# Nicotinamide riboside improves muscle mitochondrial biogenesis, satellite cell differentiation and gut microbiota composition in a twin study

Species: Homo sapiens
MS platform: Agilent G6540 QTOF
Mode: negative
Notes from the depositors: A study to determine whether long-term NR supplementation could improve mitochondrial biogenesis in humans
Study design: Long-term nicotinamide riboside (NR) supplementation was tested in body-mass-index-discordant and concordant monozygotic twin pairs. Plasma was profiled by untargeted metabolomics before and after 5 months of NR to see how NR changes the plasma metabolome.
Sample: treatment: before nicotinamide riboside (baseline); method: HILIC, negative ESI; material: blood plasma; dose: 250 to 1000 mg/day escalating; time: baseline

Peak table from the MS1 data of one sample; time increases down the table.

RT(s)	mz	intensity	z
596	613.002	1.1e3	-
596	684.994	1.1e3	-
596	751.002	1.1e3	-
596	330.992	1.0e3	-
596	422.995	1.4e3	-
596	487.001	1.3e3	-
596	340.995	1.2e3	-
596	727.006	1.1e3	-
596	703.001	1.1e3	-
596	616.991	1.1e3	-
597	376.989	1.5e3	-
597	306.995	1.2e3	-
597	597.004	1.2e3	-
597	560.999	1.1e3	-
597	248.995	1.1e3	-
597	530.999	1.1e3	-
597	668.998	1.1e3	-
597	342.991	1.1e3	-
598	564.996	1.2e3	-
598	634.996	1.1e3	-
598	586.996	1.5e3	-
598	302.990	1.2e3	-
598	410.993	1.2e3	-
598	630.997	1.2e3	-
599	226.979	1.4e3	-
599	282.998	1.3e3	-
599	602.997	1.3e3	-
599	444.990	1.2e3	-
599	380.994	1.2e3	-
599	318.991	1.1e3	-
599	690.999	1.1e3	-
599	118.992	1.4e3	-
599	418.990	1.3e3	-
599	706.999	1.1e3	-
599	705.002	1.1e3	-
600	486.995	1.4e3	-
600	506.997	1.2e3	-
601	93.008	1.1e3	-
601	384.990	1.1e3	-
601	632.998	1.3e3	-
601	412.991	1.2e3	-
601	462.995	1.1e3	-
601	688.992	1.0e3	-
602	619.001	1.6e3	-
602	318.985	1.6e3	-
602	352.988	1.4e3	-
602	470.994	1.3e3	-
602	388.995	1.3e3	-
602	430.992	1.2e3	-
602	677.002	1.1e3	-
602	438.995	1.5e3	-
602	696.998	1.1e3	-
602	354.992	1.1e3	-
602	734.998	1.1e3	-
603	406.993	1.7e3	-
603	604.995	1.3e3	-
603	656.997	1.1e3	-
604	230.988	1.2e3	-
604	474.992	1.1e3	-
604	664.992	1.1e3	-
604	304.988	1.3e3	-
604	274.991	1.2e3	-
605	514.997	1.4e3	-
605	236.982	1.3e3	-
605	694.993	1.3e3	-
605	594.992	1.1e3	-
605	434.990	1.3e3	-
605	334.989	1.3e3	-
605	314.989	1.2e3	-
605	342.982	1.1e3	-
605	389.000	1.0e3	-
606	368.991	1.2e3	-
606	781.001	1.1e3	-
607	356.996	1.7e3	-
607	316.989	1.5e3	-
607	528.994	1.4e3	-
607	372.995	1.2e3	-
607	360.993	1.2e3	-
607	508.991	1.2e3	-
607	624.996	1.2e3	-
607	286.991	1.1e3	-
607	736.999	1.1e3	-
607	364.987	1.0e3	-
607	452.995	1.4e3	-
607	504.998	1.3e3	-
607	754.999	1.3e3	-
607	378.998	1.3e3	-
607	306.999	1.2e3	-
607	644.991	1.1e3	-
607	462.999	1.0e3	-
608	402.991	1.3e3	-
608	404.991	1.3e3	-
608	492.995	1.2e3	-
608	701.003	1.2e3	-
608	769.007	1.1e3	-
608	752.997	1.0e3	-
609	454.996	1.7e3	-
609	460.994	1.2e3	-
609	606.998	1.1e3	-
609	742.998	1.1e3	-
